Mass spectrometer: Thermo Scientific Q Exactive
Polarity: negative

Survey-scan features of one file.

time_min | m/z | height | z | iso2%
1.39 | 136.863 | 1.7e4 | - | -
1.39 | 331.126 | 1.7e4 | - | -
1.39 | 167.071 | 1.3e4 | - | -
1.39 | 214.135 | 1.2e4 | - | -
1.40 | 169.087 | 8.3e4 | - | -
1.40 | 120.987 | 5.1e4 | - | -
1.40 | 125.097 | 4.2e4 | - | -
1.40 | 128.035 | 4.1e4 | - | -
1.40 | 88.004 | 3.6e4 | - | -
1.40 | 165.040 | 3.0e4 | - | -
1.40 | 145.087 | 1.9e4 | - | -
1.40 | 74.988 | 1.6e4 | - | -
1.40 | 168.066 | 1.5e4 | - | -
1.40 | 225.062 | 1.2e4 | - | -
1.40 | 155.107 | 1.1e4 | - | -
1.40 | 170.082 | 1.0e4 | - | -
1.40 | 139.051 | 9.3e3 | - | -
1.41 | 105.038 | 8.0e4 | - | -
1.41 | 92.034 | 6.8e4 | - | -
1.41 | 150.002 | 5.4e4 | - | -
1.41 | 114.019 | 4.4e4 | - | -
1.41 | 134.025 | 3.1e4 | - | -
1.41 | 164.071 | 3.0e4 | - | -
1.41 | 74.024 | 2.6e4 | - | -
1.41 | 110.036 | 2.5e4 | - | -
1.41 | 97.029 | 1.9e4 | - | -
1.41 | 128.071 | 1.9e4 | - | -
1.41 | 183.069 | 1.4e4 | - | -
1.41 | 124.040 | 1.3e4 | - | -
1.41 | 140.035 | 1.3e4 | - | -
1.41 | 163.076 | 1.3e4 | - | -
1.41 | 154.051 | 9.3e3 | - | -
1.42 | 100.004 | 3.6e4 | - | -
1.42 | 149.055 | 2.9e4 | - | -
1.42 | 183.102 | 2.6e4 | - | -
1.42 | 225.124 | 2.5e4 | - | -
1.42 | 99.046 | 2.4e4 | - | -
1.42 | 155.071 | 1.8e4 | - | -
1.42 | 136.016 | 1.7e4 | - | -
1.42 | 181.054 | 1.6e4 | - | -
1.42 | 82.030 | 1.6e4 | - | -
1.42 | 112.051 | 1.5e4 | - | -
1.42 | 157.070 | 1.4e4 | - | -
1.42 | 173.118 | 1.3e4 | - | -
1.44 | 167.065 | 8.9e4 | - | -
1.44 | 157.087 | 8.7e4 | - | -
1.44 | 111.020 | 8.4e4 | - | -
1.44 | 72.009 | 3.9e4 | - | -
1.44 | 74.024 | 3.8e4 | - | -
1.44 | 123.056 | 3.0e4 | - | -
1.44 | 149.060 | 2.2e4 | - | -
1.44 | 145.050 | 2.2e4 | - | -
1.44 | 213.149 | 1.7e4 | - | -
1.44 | 125.035 | 1.6e4 | - | -
1.44 | 416.022 | 1.6e4 | - | -
1.44 | 199.097 | 1.1e4 | - | -
1.44 | 145.070 | 1.0e4 | - | -
1.45 | 121.072 | 4.7e4 | - | -
1.45 | 227.087 | 4.1e4 | - | -
1.45 | 389.291 | 2.3e4 | - | -
1.45 | 269.212 | 1.5e4 | - | -
1.45 | 123.034 | 1.3e4 | - | -
1.45 | 133.052 | 1.2e4 | - | -
1.45 | 152.046 | 1.2e4 | - | -
1.45 | 151.061 | 1.2e4 | - | -
1.46 | 91.030 | 3.1e4 | - | -
1.46 | 196.073 | 2.4e4 | - | -
1.46 | 548.015 | 1.9e4 | - | -
1.46 | 126.860 | 1.9e4 | - | -
1.46 | 136.051 | 1.8e4 | - | -
1.46 | 159.102 | 1.5e4 | - | -
1.46 | 151.051 | 1.2e4 | - | -
1.46 | 136.048 | 1.2e4 | - | -
1.46 | 135.050 | 1.2e4 | - | -
1.46 | 154.026 | 1.0e4 | - | -
1.46 | 102.056 | 1.0e4 | - | -
1.46 | 187.015 | 9.6e3 | - | -
1.46 | 188.046 | 8.6e3 | - | -
1.47 | 223.020 | 1.2e4 | - | -
1.47 | 160.040 | 1.2e4 | - | -
1.47 | 330.156 | 1.2e4 | - | -
1.47 | 185.076 | 1.1e4 | - | -
1.47 | 153.067 | 1.0e4 | - | -
1.47 | 200.023 | 9.7e3 | - | -
1.47 | 156.030 | 9.5e3 | - | -
1.48 | 123.048 | 1.4e4 | - | -
1.48 | 309.170 | 1.2e4 | - | -
1.48 | 118.051 | 1.2e4 | - | -
1.48 | 212.068 | 1.0e4 | - | -
1.49 | 120.987 | 4.4e4 | - | -
1.49 | 121.072 | 3.7e4 | - | -
1.49 | 141.092 | 2.1e4 | - | -
1.49 | 111.045 | 1.4e4 | - | -
1.50 | 156.990 | 6.0e4 | - | -
1.50 | 103.022 | 1.7e4 | - | -
1.50 | 166.025 | 1.1e4 | - | -
1.50 | 223.134 | 1.0e4 | - | -
1.50 | 269.248 | 1.0e4 | - | -
1.50 | 115.933 | 9.7e3 | - | -
1.50 | 116.080 | 8.5e3 | - | -
1.52 | 236.105 | 4.4e4 | - | -
1.52 | 286.912 | 4.1e4 | - | -
1.52 | 300.870 | 3.3e4 | - | -
1.52 | 147.028 | 2.2e4 | - | -
1.52 | 97.041 | 1.7e4 | - | -
1.52 | 177.092 | 1.6e4 | - | -
1.52 | 142.020 | 1.5e4 | - | -
1.52 | 138.031 | 1.2e4 | - | -
1.52 | 186.031 | 1.1e4 | - | -
1.53 | 252.884 | 3.4e4 | - | -
1.53 | 215.010 | 1.6e4 | - | -
1.53 | 190.051 | 1.4e4 | - | -
1.53 | 169.123 | 1.2e4 | - | -
1.53 | 301.931 | 1.0e4 | - | -
1.53 | 474.842 | 9.9e3 | - | -
1.53 | 325.004 | 8.7e3 | - | -
1.53 | 154.051 | 8.6e3 | - | -
1.54 | 176.035 | 3.0e4 | - | -
1.54 | 211.931 | 1.2e4 | - | -
1.54 | 210.015 | 8.4e3 | - | -
1.56 | 114.926 | 9.7e3 | - | -
1.57 | 217.025 | 7.9e3 | - | -
1.59 | 175.124 | 9.5e3 | - | -
1.59 | 338.931 | 8.0e3 | - | -
1.60 | 157.070 | 9.6e3 | - | -
1.60 | 203.032 | 9.5e3 | - | -
1.61 | 288.909 | 1.6e4 | - | -
1.62 | 149.944 | 1.1e4 | - | -
1.63 | 180.066 | 1.1e4 | - | -
1.63 | 198.991 | 9.3e3 | - | -
1.65 | 140.986 | 1.0e4 | - | -
1.65 | 268.094 | 9.7e3 | - | -
1.65 | 95.010 | 9.4e3 | - | -
1.65 | 156.944 | 8.7e3 | - | -
1.66 | 293.016 | 1.4e4 | - | -
1.67 | 180.989 | 8.6e3 | - | -
1.67 | 183.069 | 8.6e3 | - | -
1.67 | 74.032 | 8.2e3 | - | -
1.67 | 107.050 | 8.0e3 | - | -
1.67 | 155.063 | 7.5e3 | - | -
1.68 | 313.931 | 4.3e4 | - | -
1.68 | 254.882 | 3.3e4 | - | -
1.68 | 268.130 | 1.2e4 | - | -
1.68 | 302.965 | 8.7e3 | - | -
1.69 | 98.967 | 9.4e3 | - | -
1.70 | 120.987 | 3.5e4 | - | -
1.72 | 155.947 | 1.6e4 | - | -
1.72 | 159.042 | 9.5e3 | - | -
1.72 | 102.038 | 9.5e3 | - | -
1.72 | 152.046 | 8.9e3 | - | -
1.72 | 304.993 | 8.8e3 | - | -
1.72 | 103.981 | 8.0e3 | - | -
1.73 | 136.891 | 9.3e3 | - | -
1.73 | 232.036 | 7.8e3 | - | -
1.73 | 130.014 | 7.6e3 | - | -
1.73 | 187.015 | 7.6e3 | - | -
1.74 | 178.014 | 9.8e3 | - | -
1.74 | 217.025 | 8.7e3 | - | -
1.75 | 164.021 | 1.1e4 | - | -
1.75 | 73.012 | 9.2e3 | - | -
1.76 | 186.031 | 9.3e3 | - | -
1.77 | 108.021 | 3.3e4 | - | -
1.77 | 206.032 | 9.7e3 | - | -
1.77 | 117.020 | 8.3e3 | - | -
1.79 | 205.036 | 1.0e4 | - | -
1.79 | 188.046 | 7.6e3 | - | -
1.81 | 414.875 | 1.7e4 | - | -
1.81 | 310.902 | 9.3e3 | - | -
1.82 | 121.072 | 3.4e4 | - | -
1.83 | 207.016 | 1.3e4 | - | -
1.83 | 302.965 | 8.1e3 | - | -
1.85 | 187.097 | 9.2e3 | - | -
1.85 | 100.040 | 8.6e3 | - | -
1.85 | 187.015 | 8.4e3 | - | -
1.85 | 169.123 | 8.1e3 | - | -
1.85 | 225.015 | 7.7e3 | - | -
1.86 | 167.010 | 3.1e4 | - | -
1.87 | 103.981 | 7.6e3 | - | -
1.87 | 204.016 | 7.6e3 | - | -
1.88 | 173.957 | 2.6e4 | - | -
1.88 | 166.025 | 1.1e4 | - | -
1.89 | 178.983 | 1.2e4 | - | -
1.89 | 155.021 | 9.4e3 | - | -
1.91 | 666.059 | 3.2e4 | 1 | -
1.91 | 145.050 | 1.3e4 | - | -
1.91 | 254.961 | 1.1e4 | - | -
1.91 | 293.028 | 9.8e3 | - | -
1.91 | 136.004 | 8.3e3 | - | -
1.92 | 298.943 | 3.2e4 | - | -
1.92 | 108.021 | 3.2e4 | - | -
1.92 | 736.137 | 1.7e4 | 1 | -
1.92 | 489.259 | 1.4e4 | - | -
1.92 | 678.437 | 1.2e4 | - | -
1.92 | 257.015 | 1.1e4 | - | -
1.92 | 151.051 | 8.3e3 | - | -
1.93 | 203.032 | 9.3e3 | - | -
1.93 | 206.009 | 9.0e3 | - | -
1.93 | 663.243 | 8.8e3 | - | -
1.94 | 159.042 | 7.9e3 | - | -
1.95 | 677.434 | 2.2e4 | - | -
